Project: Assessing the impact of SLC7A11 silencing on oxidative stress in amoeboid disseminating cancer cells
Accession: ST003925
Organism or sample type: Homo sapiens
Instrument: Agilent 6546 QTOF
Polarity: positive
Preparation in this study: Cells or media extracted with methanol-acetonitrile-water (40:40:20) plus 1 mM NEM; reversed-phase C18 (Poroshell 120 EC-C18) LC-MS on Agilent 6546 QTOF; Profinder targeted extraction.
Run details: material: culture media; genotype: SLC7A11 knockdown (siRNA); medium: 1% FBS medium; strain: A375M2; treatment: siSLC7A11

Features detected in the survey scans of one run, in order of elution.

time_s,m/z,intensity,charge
131,1154.656,6.3e3,-
132,770.801,8.9e3,-
133,211.143,6.3e3,-
134,396.895,3.1e4,-
134,594.839,1.0e4,-
134,123.054,8.5e3,-
135,1160.673,5.6e3,-
136,780.752,1.5e4,-
136,394.872,8.0e3,-
136,902.805,6.2e3,-
136,1330.633,5.4e3,-
138,354.859,5.4e3,-
139,588.823,3.4e4,1
140,376.901,1.3e4,-
140,962.729,1.0e4,-
143,212.879,9.0e3,-
143,197.127,7.2e3,-
144,978.694,8.1e3,-
145,786.767,1.3e4,-
145,218.938,1.0e4,-
147,802.731,8.7e3,-
150,984.711,7.5e3,-
151,440.860,5.5e3,-
153,610.805,1.8e4,-
153,230.889,1.5e4,-
153,808.748,6.6e3,-
153,418.877,1.2e4,-
153,398.873,6.9e3,-
155,246.933,7.0e3,-
156,300.644,2.8e4,2
157,407.186,3.0e4,1
157,776.243,2.8e4,1
157,158.080,1.2e4,-
157,790.258,7.8e3,-
157,632.786,6.8e3,-
157,952.204,6.5e3,1
157,110.059,5.8e3,-
157,128.070,5.5e3,-
158,614.296,2.9e4,1
158,291.639,1.7e4,2
158,307.652,1.1e4,-
158,186.086,5.7e3,-
159,202.923,1.5e4,-
159,434.843,1.3e4,-
160,604.790,2.3e4,1
160,394.850,9.2e3,-
160,444.798,8.4e3,-
161,239.966,1.5e4,1
161,626.769,1.2e4,-
161,414.841,9.6e3,-
161,818.699,6.6e3,-
161,413.850,6.2e3,-
162,236.899,3.5e4,-
162,332.856,2.0e4,-
162,410.816,1.7e4,-
162,102.942,1.5e4,-
162,450.807,1.2e4,-
162,642.735,1.2e4,-
162,136.930,9.5e3,-
162,394.840,9.1e3,-
162,218.888,8.7e3,-
162,313.884,8.5e3,-
162,197.923,8.5e3,-
162,200.899,8.2e3,-
162,447.799,7.7e3,-
162,122.912,7.6e3,-
162,420.838,7.1e3,-
162,432.818,6.9e3,-
162,321.871,6.1e3,-
162,325.867,5.7e3,-
162,120.953,5.6e3,-
162,333.855,5.5e3,-
163,126.936,3.0e4,-
163,224.885,3.0e4,-
163,109.942,2.7e4,-
163,233.890,2.7e4,-
163,100.963,2.2e4,-
163,185.892,2.2e4,-
163,466.773,1.8e4,-
163,216.896,1.7e4,-
163,340.845,1.6e4,-
163,225.901,1.6e4,-
163,351.830,1.3e4,-
163,496.800,1.1e4,-
163,177.903,9.8e3,-
163,343.841,7.6e3,-
163,123.945,6.6e3,-
163,237.886,6.1e3,-
163,178.896,6.1e3,-
163,342.824,5.8e3,-
164,145.909,2.8e4,-
164,236.886,2.3e4,-
164,244.875,1.6e4,-
164,512.778,1.4e4,-
164,168.911,1.3e4,-
164,160.923,1.2e4,-
164,359.819,1.1e4,-
164,137.920,1.0e4,-
164,271.837,9.8e3,-
164,458.783,9.2e3,2
